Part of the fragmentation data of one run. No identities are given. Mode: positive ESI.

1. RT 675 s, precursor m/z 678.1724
STRONG (20-50%): m/z 380.248, 233.179, 351.229, 525.352
VERY STRONG (>50%): m/z 447.296, 389.254, 674.953, 505.337, 117.096, 438.290, 674.701, 467.312, 175.137, 409.269, 563.377, 675.204, 621.421, 496.334

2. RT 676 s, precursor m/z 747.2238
VERY STRONG (>50%): m/z 117.095, 175.137, 417.269, 446.289, 447.293, 504.331, 679.462, 467.311, 563.379, 505.335, 621.418, 737.507, 533.350, 438.293, 475.309, 389.252, 695.458, 405.247

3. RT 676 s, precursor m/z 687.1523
STRONG (20-50%): m/z 525.353, 467.814, 438.794, 496.835, 409.772, 680.465
VERY STRONG (>50%): m/z 447.295, 679.463, 438.291, 467.312, 409.270, 621.421, 505.338, 389.253, 563.379, 496.333, 380.249, 117.096

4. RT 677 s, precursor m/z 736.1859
VERY STRONG (>50%): m/z 453.298, 424.275, 409.270, 438.291, 511.338, 395.254, 482.317, 447.297, 467.313, 389.254, 496.332, 621.421, 563.380, 117.095, 709.474, 540.360, 175.137, 419.264

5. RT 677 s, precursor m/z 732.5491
VERY STRONG (>50%): m/z 117.096, 453.297, 409.272, 447.295, 424.277, 621.419, 482.316, 505.337, 511.339, 467.311, 438.291, 419.264, 395.257, 709.471, 389.253, 679.461, 175.137, 496.334

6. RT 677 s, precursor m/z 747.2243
VERY STRONG (>50%): m/z 475.308, 447.296, 117.096, 417.267, 737.506, 679.462, 505.339, 409.269, 695.456, 446.287, 175.137, 467.313, 504.331, 496.332, 721.166, 389.253, 388.247, 533.350

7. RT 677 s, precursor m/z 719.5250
STRONG (20-50%): m/z 701.478, 679.461, 563.379, 447.295, 489.328, 460.303, 431.282, 467.311, 409.272, 491.321, 433.278, 621.421, 505.339
VERY STRONG (>50%): m/z 716.491, 716.158, 117.095, 716.827, 175.136

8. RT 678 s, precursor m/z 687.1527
STRONG (20-50%): m/z 438.793, 467.813, 175.137, 496.835, 554.375
VERY STRONG (>50%): m/z 447.296, 679.463, 438.292, 505.337, 467.312, 409.270, 621.422, 389.254, 563.379, 496.333, 380.250, 117.096, 525.354

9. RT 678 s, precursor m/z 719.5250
STRONG (20-50%): m/z 621.422, 438.292, 505.341, 563.379, 409.272, 402.262, 467.313, 491.321, 665.446
VERY STRONG (>50%): m/z 716.492, 117.096, 716.160, 716.826, 175.138, 447.294, 389.255, 431.282, 679.465

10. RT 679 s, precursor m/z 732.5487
VERY STRONG (>50%): m/z 117.096, 482.316, 447.296, 453.295, 424.277, 438.290, 511.341, 389.254, 679.464, 505.338, 409.269, 395.256, 709.473, 175.137, 621.422, 419.264, 496.334, 467.313

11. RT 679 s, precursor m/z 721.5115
VERY STRONG (>50%): m/z 460.305, 117.096, 431.282, 447.298, 489.325, 409.271, 679.463, 438.292, 402.264, 467.315, 433.280, 175.137, 389.256, 621.420, 518.345, 505.338, 665.450, 496.334

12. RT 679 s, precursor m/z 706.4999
MEDIUM (5-20%): m/z 447.297, 679.461, 496.336, 467.314, 505.338, 438.292, 621.423, 563.378, 703.484, 389.256, 702.818, 409.271, 525.354, 703.227
STRONG (20-50%): m/z 687.811
VERY STRONG (>50%): m/z 687.142, 686.807, 687.478

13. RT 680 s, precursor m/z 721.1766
VERY STRONG (>50%): m/z 117.095, 431.285, 438.294, 489.325, 447.295, 679.462, 460.302, 409.270, 389.255, 402.264, 621.417, 505.337, 433.280, 175.137, 665.449, 563.378, 496.334, 467.313

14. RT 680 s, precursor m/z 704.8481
MEDIUM (5-20%): m/z 679.462, 687.474, 447.295, 563.379, 467.313, 703.230, 505.339, 702.820, 409.272, 117.096, 389.253, 621.422
STRONG (20-50%): m/z 686.807, 702.485, 687.143
VERY STRONG (>50%): m/z 701.816, 701.482, 702.150

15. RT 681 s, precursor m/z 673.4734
STRONG (20-50%): m/z 233.180, 453.299, 670.450, 99.086, 331.212, 389.258, 87.051, 468.301, 669.957, 157.127
VERY STRONG (>50%): m/z 447.293, 117.096, 175.139, 115.081, 505.333, 621.412, 563.377, 133.091

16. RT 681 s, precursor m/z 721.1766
VERY STRONG (>50%): m/z 460.303, 431.284, 447.295, 438.292, 489.324, 402.263, 117.096, 433.279, 409.270, 467.310, 518.348, 679.462, 563.378, 389.253, 621.418, 175.137, 665.445, 496.332

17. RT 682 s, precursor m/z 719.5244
VERY STRONG (>50%): m/z 117.095, 431.284, 438.291, 679.461, 447.296, 665.446, 389.253, 489.324, 621.421, 433.278, 505.336, 175.137, 409.271, 467.311, 460.303, 563.378, 496.334, 402.263

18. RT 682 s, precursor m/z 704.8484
STRONG (20-50%): m/z 447.295, 687.139, 438.292, 679.462, 505.337, 686.806, 621.419, 702.485, 117.095, 409.271, 467.310, 389.254, 563.379, 496.331, 703.229
VERY STRONG (>50%): m/z 701.816, 701.482, 702.150

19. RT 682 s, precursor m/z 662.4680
VERY STRONG (>50%): m/z 660.195, 439.284, 117.095, 432.273, 490.323, 417.272, 453.293, 389.251, 175.137, 475.309, 496.832, 388.250, 511.342, 540.355, 577.376, 623.399, 424.278, 483.310

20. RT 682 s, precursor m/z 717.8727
VERY STRONG (>50%): m/z 117.095, 505.337, 460.304, 447.295, 409.272, 467.311, 438.290, 489.323, 402.262, 433.280, 175.137, 431.284, 679.463, 621.420, 496.333, 563.379, 518.346, 380.250

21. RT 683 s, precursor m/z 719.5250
VERY STRONG (>50%): m/z 117.095, 447.293, 460.302, 175.136, 518.342, 438.289, 563.376, 505.333, 621.418, 433.278, 431.279, 489.321, 665.443, 389.251, 467.312, 409.269, 679.460, 402.262

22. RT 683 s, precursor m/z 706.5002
STRONG (20-50%): m/z 496.832, 438.791, 467.811
VERY STRONG (>50%): m/z 438.289, 447.293, 467.309, 409.269, 679.457, 505.333, 621.417, 496.331, 389.251, 525.350, 563.377, 686.802, 687.137, 380.248, 117.095

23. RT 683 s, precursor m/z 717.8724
VERY STRONG (>50%): m/z 460.302, 489.323, 467.311, 431.282, 117.095, 447.293, 438.289, 679.461, 433.278, 409.268, 621.416, 505.336, 496.331, 389.251, 491.320, 518.344, 402.260, 665.444

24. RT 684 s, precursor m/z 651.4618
VERY STRONG (>50%): m/z 649.431, 648.438, 446.285, 648.933, 526.341, 117.097, 562.367, 175.137, 453.298, 584.383, 497.323, 133.088, 490.309, 598.400, 512.326, 439.278, 548.349, 468.298

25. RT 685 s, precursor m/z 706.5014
STRONG (20-50%): m/z 496.831, 438.790, 467.811, 409.770, 175.136
VERY STRONG (>50%): m/z 447.293, 438.290, 679.459, 467.309, 409.268, 505.334, 496.330, 563.376, 621.417, 389.251, 380.246, 525.349, 117.095

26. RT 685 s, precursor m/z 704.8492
STRONG (20-50%): m/z 186.127, 438.790, 233.177, 701.811
VERY STRONG (>50%): m/z 447.294, 679.458, 467.309, 438.289, 621.417, 409.267, 505.333, 117.095, 389.251, 563.376, 496.330, 380.247, 525.352, 175.136

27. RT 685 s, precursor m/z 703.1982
STRONG (20-50%): m/z 175.136, 467.810, 554.373, 438.790, 496.834
VERY STRONG (>50%): m/z 438.289, 467.309, 447.293, 679.459, 409.268, 505.334, 496.330, 563.374, 389.252, 621.417, 525.350, 380.247, 117.095

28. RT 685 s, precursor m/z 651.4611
STRONG (20-50%): m/z 475.309, 525.352, 635.423, 649.183
VERY STRONG (>50%): m/z 648.438, 562.368, 133.091, 403.252, 424.273, 432.273, 468.295, 496.331, 504.325, 117.095, 648.937, 482.314, 548.358, 483.306

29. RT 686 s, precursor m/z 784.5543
VERY STRONG (>50%): m/z 117.095, 497.321, 467.311, 439.278, 468.297, 438.287, 175.136, 99.086, 505.333, 679.457, 737.499, 563.374, 157.126, 555.362, 447.293, 410.261, 584.383, 496.331

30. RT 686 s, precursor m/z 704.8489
STRONG (20-50%): m/z 438.791, 467.812, 186.127, 554.371
VERY STRONG (>50%): m/z 447.293, 679.458, 438.290, 467.309, 621.417, 563.374, 505.334, 389.252, 496.331, 409.268, 117.095, 175.136, 525.353, 380.247

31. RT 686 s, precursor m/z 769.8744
STRONG (20-50%): m/z 175.136, 504.328, 157.126, 721.496, 186.127, 99.085
VERY STRONG (>50%): m/z 721.161, 720.827, 117.095, 447.291, 438.287, 475.307, 563.375, 409.270, 417.266, 533.350, 446.287, 737.506

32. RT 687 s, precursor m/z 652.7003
VERY STRONG (>50%): m/z 511.335, 482.323, 99.083, 446.285, 554.369, 498.311, 454.286, 402.263, 489.325, 157.126, 424.274, 468.298, 417.263, 461.294, 177.116, 504.327, 519.331, 467.313

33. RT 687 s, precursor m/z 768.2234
VERY STRONG (>50%): m/z 117.096, 720.825, 721.159, 175.137, 438.290, 475.307, 233.176, 765.189, 417.267, 737.501, 99.085, 505.330, 446.287, 157.125, 679.461, 695.452, 753.493, 721.495

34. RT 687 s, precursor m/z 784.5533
VERY STRONG (>50%): m/z 117.095, 497.324, 439.279, 410.258, 679.456, 447.294, 526.342, 468.301, 467.305, 157.127, 175.136, 584.384, 563.375, 380.251, 233.175, 438.285, 409.267, 613.402

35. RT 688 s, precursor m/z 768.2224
STRONG (20-50%): m/z 446.287, 157.126, 496.330
VERY STRONG (>50%): m/z 117.095, 175.137, 737.500, 505.335, 447.292, 467.310, 720.825, 679.462, 389.253, 621.416, 563.372, 721.161, 409.269, 753.497, 99.085

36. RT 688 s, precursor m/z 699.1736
STRONG (20-50%): m/z 233.177, 115.080, 157.125, 554.374
VERY STRONG (>50%): m/z 447.294, 679.460, 621.417, 505.334, 563.375, 117.095, 389.253, 438.290, 175.136, 467.309, 409.270, 380.247, 496.332, 525.352

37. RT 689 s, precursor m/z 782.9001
VERY STRONG (>50%): m/z 117.095, 175.137, 468.301, 439.281, 157.126, 555.360, 447.292, 526.346, 99.086, 563.376, 505.333, 438.290, 115.079, 410.257, 706.482, 737.503, 584.384, 497.323

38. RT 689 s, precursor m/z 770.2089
VERY STRONG (>50%): m/z 475.305, 446.288, 505.333, 117.095, 417.267, 504.327, 679.457, 389.252, 721.157, 533.348, 447.292, 496.330, 621.420, 562.369, 737.501, 438.289, 175.136, 388.246

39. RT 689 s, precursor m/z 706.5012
STRONG (20-50%): m/z 438.793, 554.375, 496.834, 175.137
VERY STRONG (>50%): m/z 467.312, 679.462, 438.291, 447.295, 409.270, 496.332, 621.421, 389.253, 505.337, 563.378, 525.354, 380.250, 117.096, 467.814

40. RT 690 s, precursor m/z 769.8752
VERY STRONG (>50%): m/z 446.290, 504.329, 117.095, 475.308, 467.313, 175.138, 417.268, 447.294, 679.461, 505.337, 388.246, 533.351, 737.504, 496.332, 753.496, 438.290, 389.253, 563.377

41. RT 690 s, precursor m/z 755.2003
STRONG (20-50%): m/z 419.263, 467.311, 447.295, 540.358, 380.249
VERY STRONG (>50%): m/z 706.486, 706.822, 706.153, 424.275, 453.296, 679.462, 409.269, 511.337, 117.095, 438.293, 482.318, 737.506, 709.473

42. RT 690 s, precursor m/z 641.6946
VERY STRONG (>50%): m/z 438.291, 373.238, 467.313, 489.313, 431.279, 389.247, 526.350, 482.320, 496.336, 563.372, 453.297, 576.387, 409.267, 133.092, 467.812, 554.377, 175.135, 518.348

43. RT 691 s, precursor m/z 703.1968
STRONG (20-50%): m/z 467.813, 438.792, 175.137, 554.374, 496.834
VERY STRONG (>50%): m/z 467.312, 438.292, 447.295, 679.463, 505.337, 496.334, 409.270, 621.421, 389.254, 563.378, 525.354, 117.096, 380.250

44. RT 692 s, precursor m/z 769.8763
VERY STRONG (>50%): m/z 475.306, 533.351, 737.501, 447.296, 446.288, 117.096, 504.331, 679.462, 175.137, 409.270, 562.376, 417.267, 753.501, 389.256, 438.291, 563.374, 505.336, 525.355

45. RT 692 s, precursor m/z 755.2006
STRONG (20-50%): m/z 563.379, 477.308
VERY STRONG (>50%): m/z 453.296, 706.488, 706.155, 482.317, 424.275, 706.822, 447.297, 511.339, 438.290, 679.463, 467.311, 737.506, 117.095, 395.254, 409.269, 621.421

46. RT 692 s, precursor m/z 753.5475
STRONG (20-50%): m/z 482.316, 679.459, 467.311, 621.419, 395.255, 438.293, 175.137, 447.297, 389.255, 505.337, 424.275, 419.262, 453.296
VERY STRONG (>50%): m/z 706.486, 706.154, 117.096, 737.508, 706.826

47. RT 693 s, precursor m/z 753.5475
VERY STRONG (>50%): m/z 117.095, 706.484, 175.136, 482.315, 706.153, 737.500, 593.389, 438.289, 424.274, 409.270, 477.304, 706.819, 453.296, 621.415, 467.310, 563.378, 679.462, 419.262

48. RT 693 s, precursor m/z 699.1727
STRONG (20-50%): m/z 380.247, 233.177, 186.127, 554.373, 157.125
VERY STRONG (>50%): m/z 447.294, 505.335, 438.290, 679.459, 467.310, 621.418, 117.095, 175.136, 563.376, 389.252, 409.269, 496.332, 525.355

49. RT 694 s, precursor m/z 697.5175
STRONG (20-50%): m/z 380.250, 525.351, 233.178, 554.369, 496.831, 467.813
VERY STRONG (>50%): m/z 117.095, 467.310, 447.292, 409.270, 389.251, 438.289, 505.336, 175.136, 621.419, 563.377, 496.331, 679.458

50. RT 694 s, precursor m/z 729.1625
WEAK (<5%): m/z 727.479
MEDIUM (5-20%): m/z 707.488, 726.501, 726.832, 707.823
STRONG (20-50%): m/z 725.833, 726.165, 707.156, 725.497
VERY STRONG (>50%): m/z 706.486, 706.151, 706.820

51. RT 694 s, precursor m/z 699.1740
STRONG (20-50%): m/z 525.351, 554.374, 233.177, 371.242, 157.126
VERY STRONG (>50%): m/z 447.293, 505.333, 679.460, 438.289, 621.417, 467.308, 563.376, 117.095, 389.252, 496.331, 175.136, 409.268, 380.248

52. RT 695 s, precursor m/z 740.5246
STRONG (20-50%): m/z 737.498, 447.293, 489.323, 431.280, 679.455, 460.302, 438.287, 621.416, 496.334, 175.136, 723.487, 389.254
VERY STRONG (>50%): m/z 720.826, 721.164, 117.095, 721.494, 409.270, 467.310

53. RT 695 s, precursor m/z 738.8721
STRONG (20-50%): m/z 175.136, 431.278, 117.096, 720.822, 736.497, 460.304, 505.335, 467.308, 721.162, 233.177, 496.328, 679.464, 447.293, 489.324, 665.442
VERY STRONG (>50%): m/z 735.834, 736.169, 735.504

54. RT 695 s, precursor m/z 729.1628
WEAK (<5%): m/z 707.823, 727.472, 711.220
MEDIUM (5-20%): m/z 707.490, 726.833, 727.171
STRONG (20-50%): m/z 726.500, 707.153
VERY STRONG (>50%): m/z 706.483, 706.150, 725.832, 726.166, 706.817, 725.496

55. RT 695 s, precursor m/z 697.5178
STRONG (20-50%): m/z 679.454, 157.107, 186.128, 233.178, 554.368
VERY STRONG (>50%): m/z 447.294, 438.287, 467.311, 389.251, 117.095, 409.269, 505.335, 175.137, 496.330, 563.375, 380.246, 525.347, 621.420

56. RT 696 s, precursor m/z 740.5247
STRONG (20-50%): m/z 373.242, 679.463
VERY STRONG (>50%): m/z 438.291, 447.295, 117.096, 460.304, 431.282, 737.505, 489.325, 467.310, 389.254, 402.262, 723.487, 380.250, 496.333, 525.356, 409.270, 518.345

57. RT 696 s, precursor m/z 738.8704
VERY STRONG (>50%): m/z 447.296, 117.095, 460.304, 438.291, 467.312, 175.137, 518.344, 621.422, 433.278, 735.838, 679.462, 409.267, 389.254, 563.376, 525.358, 736.497, 496.331, 375.238

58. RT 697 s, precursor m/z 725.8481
MEDIUM (5-20%): m/z 438.292, 409.268, 496.332, 447.294, 467.311, 389.252, 621.422, 505.336, 117.095, 679.461, 525.356, 380.249, 438.795, 563.378
STRONG (20-50%): m/z 707.152
VERY STRONG (>50%): m/z 706.486, 706.153, 706.823

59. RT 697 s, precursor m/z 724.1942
MEDIUM (5-20%): m/z 447.296, 722.166, 117.096, 467.312, 438.292, 621.420, 175.136, 505.336, 409.273, 389.255, 679.463
STRONG (20-50%): m/z 706.152, 706.485, 721.832, 706.822
VERY STRONG (>50%): m/z 721.164, 720.829, 721.497

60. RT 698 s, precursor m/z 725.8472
MEDIUM (5-20%): m/z 706.823, 496.335, 707.156, 438.291, 447.296, 467.314, 409.270, 380.249, 505.336, 679.463, 563.376, 621.422, 389.254, 525.352, 467.814
STRONG (20-50%): m/z 706.488, 706.154
VERY STRONG (>50%): m/z 725.836

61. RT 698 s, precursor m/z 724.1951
MEDIUM (5-20%): m/z 621.420, 496.333, 467.314, 447.294, 505.337, 117.095, 679.460, 175.137, 389.255, 409.270, 438.291
STRONG (20-50%): m/z 706.154, 706.487, 721.832, 706.824
VERY STRONG (>50%): m/z 721.163, 720.830, 721.499

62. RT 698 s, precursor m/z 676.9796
STRONG (20-50%): m/z 388.246, 453.301, 525.354, 533.351, 674.696, 547.368, 115.081, 233.179
VERY STRONG (>50%): m/z 117.096, 446.287, 584.386, 467.309, 674.449, 496.332, 555.364, 175.136, 177.117, 475.312

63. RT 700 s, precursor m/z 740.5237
VERY STRONG (>50%): m/z 467.312, 438.290, 460.303, 489.324, 737.502, 431.281, 409.271, 402.264, 496.332, 547.365, 679.462, 447.295, 621.419, 723.484, 505.337, 563.376, 117.095, 518.346

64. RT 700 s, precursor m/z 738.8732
STRONG (20-50%): m/z 491.320, 460.303, 518.344
VERY STRONG (>50%): m/z 117.095, 489.323, 505.337, 438.291, 175.136, 431.285, 679.459, 723.488, 447.295, 402.261, 433.278, 547.363, 409.270, 496.333, 607.402

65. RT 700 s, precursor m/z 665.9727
STRONG (20-50%): m/z 577.373, 133.091, 526.349, 89.065
VERY STRONG (>50%): m/z 663.698, 663.438, 663.948, 117.095, 417.265, 226.953, 388.246, 533.351, 381.238, 504.328, 432.275, 475.307, 664.194, 157.126

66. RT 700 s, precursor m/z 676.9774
VERY STRONG (>50%): m/z 175.135, 117.095, 675.450, 496.834, 410.261, 417.262, 555.362, 497.326, 656.442, 505.326, 496.332, 391.237, 389.246, 432.275, 674.703, 431.283, 525.862, 540.363

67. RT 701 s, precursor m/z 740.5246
VERY STRONG (>50%): m/z 438.290, 460.302, 467.311, 489.323, 409.270, 431.281, 117.095, 737.503, 447.294, 518.345, 496.329, 402.261, 547.366, 433.278, 380.248, 723.488, 679.462, 563.376

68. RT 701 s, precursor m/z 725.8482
STRONG (20-50%): m/z 554.374, 175.137, 438.790, 467.812
VERY STRONG (>50%): m/z 438.289, 467.310, 496.333, 409.269, 447.295, 679.462, 389.252, 505.335, 706.150, 525.353, 706.485, 563.379, 621.419, 380.250

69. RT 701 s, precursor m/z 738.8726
VERY STRONG (>50%): m/z 117.096, 431.282, 460.302, 438.290, 489.323, 518.348, 679.460, 402.261, 525.351, 736.741, 496.332, 491.320, 447.293, 467.313, 433.279, 175.136, 723.488, 563.376

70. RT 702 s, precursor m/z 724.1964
STRONG (20-50%): m/z 380.249, 496.834, 554.375
VERY STRONG (>50%): m/z 447.294, 467.311, 621.419, 679.461, 496.333, 438.291, 409.269, 563.377, 525.351, 505.336, 389.252, 117.095, 467.815, 721.160, 175.136

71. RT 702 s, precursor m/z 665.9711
VERY STRONG (>50%): m/z 663.439, 117.095, 482.314, 504.328, 475.310, 533.346, 511.339, 226.955, 525.350, 447.293, 424.272, 519.332, 533.850, 388.242, 417.266, 526.349, 490.310, 562.371

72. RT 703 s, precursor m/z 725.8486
STRONG (20-50%): m/z 117.095, 496.833, 438.793, 554.372, 467.813, 175.137
VERY STRONG (>50%): m/z 438.290, 496.333, 467.311, 409.269, 447.294, 525.352, 679.462, 505.334, 621.418, 563.378, 380.249, 389.252

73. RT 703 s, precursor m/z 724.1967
STRONG (20-50%): m/z 175.136, 496.834, 186.129, 525.853
VERY STRONG (>50%): m/z 447.294, 438.290, 467.309, 496.333, 409.269, 117.095, 505.337, 679.461, 389.253, 621.419, 563.379, 525.351, 380.248, 438.791

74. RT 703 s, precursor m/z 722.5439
STRONG (20-50%): m/z 496.834, 554.374, 438.792, 175.136
VERY STRONG (>50%): m/z 467.312, 438.291, 409.269, 496.331, 447.295, 679.460, 621.418, 563.377, 525.351, 505.337, 380.249, 389.252, 117.095, 467.814

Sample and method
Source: Mus musculus
Instrument: impact
Time: day 28 post-infection
Method: LC-MS C18 positive ESI, maXis Impact
Extract: 50% methanol
Treatment: Trypanosoma cruzi infection (CL+Luc)
Material: feces
Infection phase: post
Latitude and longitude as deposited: 32.84 N, 117.26 W
Health: Chagas disease (infected)
